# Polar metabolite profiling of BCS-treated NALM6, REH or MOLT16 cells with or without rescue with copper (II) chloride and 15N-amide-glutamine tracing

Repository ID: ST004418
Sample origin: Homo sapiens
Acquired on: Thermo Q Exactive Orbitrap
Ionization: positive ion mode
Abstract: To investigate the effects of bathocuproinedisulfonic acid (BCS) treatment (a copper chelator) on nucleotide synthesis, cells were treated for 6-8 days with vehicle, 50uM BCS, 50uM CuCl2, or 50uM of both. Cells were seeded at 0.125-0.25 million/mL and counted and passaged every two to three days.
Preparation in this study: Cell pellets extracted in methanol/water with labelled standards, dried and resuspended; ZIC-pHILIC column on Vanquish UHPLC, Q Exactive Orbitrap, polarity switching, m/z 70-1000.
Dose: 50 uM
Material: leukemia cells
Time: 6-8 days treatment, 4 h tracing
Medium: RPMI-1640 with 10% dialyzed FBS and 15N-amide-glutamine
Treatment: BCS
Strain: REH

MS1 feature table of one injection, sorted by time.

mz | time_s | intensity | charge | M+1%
163.072 | 341 | 1.6e5 | - | -
188.092 | 341 | 1.1e5 | - | -
241.064 | 342 | 9.2e5 | 1 | 25
332.097 | 342 | 3.2e5 | - | -
697.016 | 342 | 2.7e5 | - | -
225.069 | 342 | 2.7e5 | - | -
102.066 | 342 | 1.7e5 | - | -
90.547 | 342 | 1.5e5 | - | -
270.053 | 342 | 1.4e5 | - | -
216.070 | 342 | 1.3e5 | - | -
132.096 | 342 | 1.2e5 | - | -
135.055 | 342 | 1.0e5 | - | -
313.102 | 342 | 8.9e4 | - | -
199.984 | 342 | 8.4e4 | - | -
493.120 | 342 | 7.8e4 | - | -
271.038 | 344 | 8.8e5 | 1 | 13
817.931 | 344 | 3.7e5 | - | -
127.050 | 344 | 3.2e5 | - | -
454.054 | 344 | 3.0e5 | - | -
385.069 | 344 | 2.8e5 | - | -
359.108 | 344 | 2.3e5 | - | -
398.976 | 344 | 2.1e5 | - | -
141.077 | 344 | 1.8e5 | - | -
150.067 | 344 | 1.6e5 | - | -
275.123 | 344 | 1.5e5 | - | -
123.067 | 344 | 1.2e5 | - | -
217.119 | 344 | 1.1e5 | - | -
226.017 | 344 | 9.9e4 | - | -
179.045 | 344 | 8.5e4 | - | -
266.059 | 344 | 8.2e4 | - | -
245.076 | 345 | 8.5e5 | 1 | 11
142.050 | 345 | 3.6e5 | - | -
398.118 | 345 | 1.6e5 | - | -
341.097 | 345 | 9.4e4 | - | -
253.027 | 345 | 8.6e4 | - | -
150.055 | 345 | 8.1e4 | - | -
310.110 | 345 | 8.0e4 | - | -
261.144 | 347 | 2.2e5 | - | -
628.992 | 347 | 1.9e5 | - | -
413.081 | 347 | 1.7e5 | - | -
385.087 | 347 | 1.6e5 | - | -
168.113 | 347 | 1.6e5 | - | -
382.015 | 347 | 1.4e5 | - | -
209.103 | 347 | 1.3e5 | - | -
175.098 | 347 | 1.2e5 | - | -
526.022 | 347 | 1.2e5 | - | -
152.034 | 347 | 1.1e5 | - | -
169.015 | 347 | 1.0e5 | - | -
787.599 | 347 | 9.5e4 | - | -
181.061 | 347 | 9.0e4 | - | -
145.061 | 347 | 8.4e4 | - | -
194.093 | 347 | 7.8e4 | - | -
104.071 | 348 | 5.2e5 | - | -
97.076 | 348 | 4.9e5 | - | -
86.060 | 348 | 4.3e5 | - | -
154.098 | 348 | 4.0e5 | - | -
156.077 | 348 | 3.8e5 | - | -
155.093 | 348 | 3.6e5 | - | -
73.076 | 348 | 3.4e5 | - | -
128.082 | 348 | 3.2e5 | - | -
117.066 | 348 | 3.1e5 | - | -
170.093 | 348 | 2.7e5 | - | -
152.082 | 348 | 2.7e5 | - | -
195.088 | 348 | 2.5e5 | - | -
181.109 | 348 | 2.4e5 | - | -
127.087 | 348 | 2.3e5 | - | -
114.066 | 348 | 2.2e5 | - | -
399.102 | 348 | 2.2e5 | - | -
124.082 | 348 | 2.0e5 | - | -
142.061 | 348 | 2.0e5 | - | -
194.104 | 348 | 1.8e5 | - | -
148.087 | 348 | 1.3e5 | - | -
172.072 | 348 | 1.3e5 | - | -
116.082 | 348 | 1.2e5 | - | -
362.079 | 348 | 1.2e5 | - | -
289.102 | 348 | 1.1e5 | - | -
177.114 | 348 | 1.0e5 | - | -
205.108 | 348 | 9.8e4 | - | -
264.107 | 348 | 9.4e4 | - | -
135.067 | 348 | 9.3e4 | - | -
276.090 | 348 | 9.1e4 | - | -
352.320 | 348 | 7.9e4 | - | -
310.068 | 348 | 7.8e4 | - | -
103.087 | 350 | 7.6e5 | - | -
138.116 | 350 | 4.8e5 | - | -
149.064 | 350 | 3.3e5 | - | -
296.096 | 350 | 2.5e5 | - | -
207.077 | 350 | 2.5e5 | - | -
112.039 | 350 | 2.4e5 | - | -
130.061 | 350 | 2.3e5 | - | -
108.045 | 350 | 2.3e5 | - | -
132.097 | 350 | 2.1e5 | - | -
361.123 | 350 | 2.1e5 | - | -
300.063 | 350 | 1.8e5 | - | -
132.107 | 350 | 1.6e5 | - | -
112.051 | 350 | 1.3e5 | - | -
150.027 | 350 | 1.1e5 | - | -
145.097 | 350 | 1.0e5 | - | -
229.199 | 350 | 1.0e5 | - | -
87.092 | 351 | 8.8e5 | - | -
128.118 | 351 | 7.9e5 | - | -
100.063 | 351 | 5.7e5 | - | -
99.055 | 351 | 4.6e5 | - | -
836.907 | 351 | 3.9e5 | - | -
85.040 | 351 | 3.9e5 | - | -
130.098 | 351 | 3.2e5 | - | -
450.932 | 351 | 3.1e5 | - | -
269.076 | 351 | 2.7e5 | - | -
270.090 | 351 | 2.4e5 | - | -
459.070 | 351 | 2.0e5 | - | -
209.056 | 351 | 1.9e5 | - | -
167.129 | 351 | 1.7e5 | - | -
109.076 | 351 | 1.3e5 | - | -
101.035 | 351 | 1.3e5 | - | -
111.067 | 351 | 1.2e5 | - | -
335.105 | 351 | 1.2e5 | - | -
292.113 | 351 | 1.2e5 | - | -
147.092 | 351 | 1.1e5 | - | -
219.057 | 351 | 9.1e4 | - | -
245.065 | 353 | 6.8e5 | - | -
212.165 | 353 | 1.7e5 | - | -
91.107 | 353 | 1.2e5 | - | -
365.090 | 353 | 1.2e5 | - | -
313.142 | 353 | 9.8e4 | - | -
481.048 | 354 | 4.6e5 | - | -
679.005 | 354 | 1.6e5 | - | -
168.090 | 354 | 1.1e5 | - | -
747.607 | 354 | 7.8e4 | - | -
162.076 | 356 | 5.2e5 | - | -
133.099 | 356 | 1.5e5 | - | -
366.186 | 356 | 1.2e5 | - | -
139.114 | 356 | 8.8e4 | - | -
253.081 | 357 | 4.0e5 | - | -
204.100 | 357 | 1.2e5 | - | -
252.118 | 357 | 9.9e4 | - | -
251.185 | 357 | 8.5e4 | - | -
175.072 | 358 | 4.7e5 | - | -
232.101 | 358 | 1.7e5 | - | -
246.068 | 358 | 9.7e4 | - | -
235.092 | 360 | 3.4e5 | - | -
103.050 | 360 | 2.1e5 | - | -
99.092 | 360 | 1.3e5 | - | -
201.051 | 360 | 1.2e5 | - | -
134.071 | 360 | 9.5e4 | - | -
254.095 | 361 | 1.1e5 | - | -
177.114 | 361 | 1.0e5 | - | -
125.084 | 363 | 5.2e5 | - | -
351.009 | 363 | 4.1e5 | - | -
167.093 | 363 | 3.8e5 | - | -
124.092 | 363 | 3.3e5 | - | -
182.093 | 363 | 1.3e5 | - | -
175.098 | 363 | 1.1e5 | - | -
228.098 | 363 | 9.8e4 | - | -
130.087 | 363 | 8.4e4 | - | -
194.104 | 363 | 8.0e4 | - | -
208.119 | 363 | 7.8e4 | - | -
365.995 | 364 | 4.2e5 | - | -
173.056 | 364 | 3.8e5 | - | -
124.082 | 364 | 3.4e5 | - | -
124.083 | 364 | 3.1e5 | - | -
211.054 | 364 | 1.9e5 | - | -
277.102 | 364 | 1.7e5 | - | -
124.093 | 364 | 1.4e5 | - | -
212.038 | 364 | 1.3e5 | - | -
126.094 | 364 | 8.7e4 | - | -
165.996 | 364 | 8.0e4 | - | -
254.084 | 364 | 7.8e4 | - | -
196.061 | 366 | 7.3e5 | - | -
275.069 | 366 | 1.6e5 | - | -
284.041 | 366 | 1.4e5 | - | -
203.099 | 366 | 1.3e5 | - | -
299.122 | 366 | 1.0e5 | - | -
481.048 | 367 | 4.8e5 | - | -
124.091 | 367 | 2.7e5 | - | -
124.051 | 367 | 2.4e5 | - | -
81.045 | 369 | 9.1e5 | - | -
123.079 | 369 | 5.3e5 | - | -
327.007 | 369 | 1.0e5 | - | -
272.123 | 370 | 1.5e5 | - | -
245.113 | 370 | 1.2e5 | - | -
734.566 | 372 | 1.3e5 | - | -
202.083 | 372 | 1.1e5 | - | -
329.004 | 372 | 9.7e4 | - | -
283.091 | 372 | 8.6e4 | - | -
172.142 | 372 | 8.2e4 | - | -
160.061 | 373 | 6.4e5 | - | -
216.086 | 373 | 4.6e5 | - | -
146.060 | 373 | 1.6e5 | - | -
157.072 | 373 | 1.5e5 | - | -
164.093 | 373 | 1.2e5 | - | -
128.107 | 373 | 9.5e4 | - | -
140.045 | 374 | 2.2e5 | - | -
156.067 | 374 | 1.4e5 | - | -
155.075 | 374 | 9.7e4 | - | -
159.092 | 374 | 9.2e4 | - | -
256.056 | 376 | 2.6e5 | - | -
233.040 | 376 | 1.4e5 | - | -
264.107 | 376 | 1.2e5 | - | -
163.112 | 376 | 1.1e5 | - | -
144.081 | 376 | 9.6e4 | - | -
369.091 | 376 | 8.4e4 | - | -
113.023 | 377 | 4.5e5 | - | -
137.045 | 377 | 2.3e5 | - | -
331.112 | 377 | 1.9e5 | - | -
556.030 | 377 | 1.6e5 | - | -
118.065 | 377 | 1.1e5 | - | -
486.027 | 377 | 7.7e4 | - | -
155.069 | 379 | 6.8e5 | - | -
158.068 | 379 | 6.5e5 | - | -
109.063 | 379 | 6.2e5 | - | -
516.038 | 379 | 5.9e5 | - | -
104.053 | 379 | 5.1e5 | - | -
548.011 | 379 | 1.6e5 | - | -
102.058 | 379 | 9.3e4 | - | -
420.318 | 382 | 9.3e4 | - | -
320.068 | 382 | 8.8e4 | - | -
175.090 | 382 | 7.8e4 | - | -
210.061 | 383 | 1.2e5 | - | -
459.974 | 383 | 1.2e5 | - | -
433.330 | 383 | 1.0e5 | - | -
102.052 | 383 | 9.6e4 | - | -
120.061 | 383 | 9.4e4 | - | -
203.093 | 383 | 8.1e4 | - | -
353.115 | 383 | 7.7e4 | - | -
262.091 | 385 | 5.0e5 | - | -
130.159 | 385 | 2.1e5 | - | -
199.072 | 385 | 1.2e5 | - | -
309.226 | 385 | 1.1e5 | - | -
134.118 | 385 | 1.0e5 | - | -
131.034 | 385 | 9.7e4 | - | -
445.108 | 386 | 6.8e5 | 1 | 19
319.064 | 386 | 5.8e5 | - | -
72.044 | 386 | 2.9e5 | - | -
230.066 | 386 | 2.0e5 | - | -
196.072 | 386 | 1.6e5 | - | -
335.014 | 386 | 1.6e5 | - | -
680.475 | 386 | 1.3e5 | - | -
369.091 | 386 | 8.4e4 | - | -
227.183 | 388 | 1.2e5 | - | -
90.547 | 388 | 1.2e5 | - | -
517.041 | 388 | 1.1e5 | - | -
198.186 | 388 | 9.4e4 | - | -
691.991 | 388 | 8.8e4 | - | -
313.142 | 388 | 8.6e4 | - | -
120.070 | 388 | 8.2e4 | - | -
123.041 | 388 | 7.7e4 | - | -
131.082 | 389 | 8.9e5 | - | -
97.076 | 389 | 7.8e5 | - | -
137.082 | 389 | 7.7e5 | - | -
233.076 | 389 | 6.8e5 | - | -
217.045 | 389 | 6.7e5 | - | -
122.072 | 389 | 6.7e5 | - | -
111.092 | 389 | 6.6e5 | - | -
143.082 | 389 | 6.5e5 | - | -
110.071 | 389 | 5.7e5 | - | -
136.087 | 389 | 5.2e5 | - | -
73.076 | 389 | 5.0e5 | - | -
428.083 | 389 | 4.9e5 | - | -
217.082 | 389 | 4.8e5 | - | -
203.067 | 389 | 4.7e5 | - | -
123.055 | 389 | 4.1e5 | - | -
138.076 | 389 | 3.9e5 | - | -
410.072 | 389 | 3.6e5 | - | -
189.087 | 389 | 3.5e5 | - | -
149.082 | 389 | 3.5e5 | - | -
155.093 | 389 | 3.4e5 | - | -
142.098 | 389 | 3.3e5 | - | -
128.082 | 389 | 3.1e5 | - | -
102.066 | 389 | 3.0e5 | - | -
114.055 | 389 | 2.9e5 | - | -
170.093 | 389 | 2.9e5 | - | -
293.097 | 389 | 2.9e5 | - | -
115.087 | 389 | 2.8e5 | - | -
89.071 | 389 | 2.8e5 | - | -
130.098 | 389 | 2.7e5 | - | -
256.056 | 389 | 2.5e5 | - | -
87.055 | 389 | 2.5e5 | - | -
139.098 | 389 | 2.5e5 | - | -
272.087 | 389 | 2.3e5 | - | -
191.067 | 389 | 2.3e5 | - | -
165.077 | 389 | 2.3e5 | - | -
169.109 | 389 | 2.2e5 | - | -
194.104 | 389 | 2.1e5 | - | -
183.088 | 389 | 2.1e5 | - | -
115.050 | 389 | 2.0e5 | - | -
123.067 | 389 | 1.9e5 | - | -
75.055 | 389 | 1.9e5 | - | -
190.109 | 389 | 1.9e5 | - | -
195.088 | 389 | 1.8e5 | - | -
176.093 | 389 | 1.8e5 | - | -
145.097 | 389 | 1.8e5 | - | -
193.109 | 389 | 1.7e5 | - | -
164.082 | 389 | 1.7e5 | - | -
167.155 | 389 | 1.7e5 | - | -
99.092 | 389 | 1.6e5 | - | -
182.093 | 389 | 1.6e5 | - | -
144.077 | 389 | 1.6e5 | - | -
200.103 | 389 | 1.5e5 | - | -
148.087 | 389 | 1.5e5 | - | -
177.114 | 389 | 1.4e5 | - | -
175.098 | 389 | 1.4e5 | - | -
191.093 | 389 | 1.3e5 | - | -
258.060 | 389 | 1.3e5 | - | -
168.113 | 389 | 1.3e5 | - | -
205.108 | 389 | 1.2e5 | - | -
377.118 | 389 | 1.2e5 | - | -
188.093 | 389 | 1.2e5 | - | -
150.066 | 389 | 1.2e5 | - | -
208.119 | 389 | 1.1e5 | - | -
109.076 | 389 | 1.1e5 | - | -
172.108 | 389 | 1.1e5 | - | -
135.067 | 389 | 1.1e5 | - | -
76.039 | 389 | 1.0e5 | - | -
218.103 | 389 | 1.0e5 | - | -
304.113 | 389 | 9.6e4 | - | -
172.072 | 389 | 9.3e4 | - | -
114.103 | 389 | 9.3e4 | - | -
245.193 | 389 | 8.9e4 | - | -
135.055 | 389 | 8.5e4 | - | -
313.102 | 389 | 8.0e4 | - | -
100.039 | 389 | 7.9e4 | - | -
128.118 | 390 | 9.3e5 | - | -
151.098 | 390 | 8.5e5 | - | -
153.114 | 390 | 8.1e5 | - | -
119.082 | 390 | 6.9e5 | - | -
87.092 | 390 | 6.7e5 | - | -
103.058 | 390 | 6.0e5 | - | -
103.087 | 390 | 6.0e5 | - | -
138.103 | 390 | 3.6e5 | - | -
165.114 | 390 | 3.1e5 | - | -
178.109 | 390 | 3.1e5 | - | -
212.056 | 390 | 2.9e5 | - | -
317.096 | 390 | 2.7e5 | - | -
192.125 | 390 | 1.9e5 | - | -
197.056 | 390 | 1.9e5 | - | -
254.095 | 390 | 1.5e5 | - | -
167.129 | 390 | 1.4e5 | - | -
155.129 | 390 | 1.3e5 | - | -
194.140 | 390 | 1.2e5 | - | -
180.125 | 390 | 1.0e5 | - | -
436.931 | 390 | 8.9e4 | - | -
197.045 | 390 | 8.6e4 | - | -
123.079 | 392 | 4.5e5 | - | -
154.990 | 392 | 1.7e5 | - | -
82.053 | 392 | 1.5e5 | - | -
178.050 | 392 | 1.2e5 | - | -
199.145 | 392 | 9.2e4 | - | -
124.093 | 393 | 2.1e5 | - | -
406.014 | 393 | 1.4e5 | - | -
185.056 | 395 | 1.6e5 | - | -
165.087 | 396 | 1.3e5 | - | -
163.098 | 398 | 6.7e5 | - | -
100.063 | 398 | 6.2e5 | - | -
179.093 | 398 | 5.7e5 | - | -
124.082 | 398 | 3.3e5 | - | -
177.087 | 398 | 2.1e5 | - | -
233.084 | 398 | 1.7e5 | - | -
373.279 | 398 | 7.9e4 | - | -
434.934 | 399 | 7.5e5 | 1 | 14
225.087 | 399 | 5.9e5 | - | -
184.108 | 399 | 5.3e5 | - | -
232.094 | 399 | 4.0e5 | - | -
248.076 | 399 | 2.5e5 | - | -
187.072 | 399 | 2.1e5 | - | -
155.048 | 399 | 1.6e5 | - | -
218.066 | 399 | 1.5e5 | - | -
830.904 | 399 | 1.4e5 | - | -
381.093 | 399 | 1.2e5 | - | -
200.184 | 399 | 1.1e5 | - | -
251.185 | 399 | 9.6e4 | - | -
818.928 | 399 | 8.2e4 | - | -
167.045 | 399 | 8.2e4 | - | -
140.071 | 399 | 8.1e4 | - | -
169.061 | 399 | 7.9e4 | - | -
318.128 | 401 | 7.2e5 | 1 | 13
146.045 | 401 | 4.0e5 | - | -
152.057 | 401 | 2.3e5 | - | -
561.072 | 401 | 1.7e5 | - | -
180.051 | 401 | 7.9e4 | - | -
153.054 | 402 | 9.6e4 | - | -
380.090 | 405 | 3.8e5 | - | -
87.044 | 405 | 2.6e5 | - | -
320.122 | 405 | 1.2e5 | - | -
264.107 | 405 | 8.6e4 | - | -
279.091 | 405 | 8.2e4 | - | -
202.119 | 407 | 2.8e5 | - | -
493.120 | 407 | 1.5e5 | - | -
134.071 | 407 | 1.2e5 | - | -
345.085 | 407 | 1.1e5 | - | -
341.046 | 407 | 9.5e4 | - | -
209.103 | 407 | 8.5e4 | - | -
476.016 | 407 | 8.3e4 | - | -
836.908 | 408 | 4.9e5 | 1 | 31
460.042 | 408 | 4.3e5 | 1 | 22
244.092 | 408 | 2.1e5 | - | -
852.882 | 408 | 1.5e5 | - | -
203.139 | 408 | 1.3e5 | - | -
491.925 | 408 | 1.1e5 | - | -
630.046 | 408 | 8.7e4 | - | -
188.056 | 408 | 8.4e4 | - | -
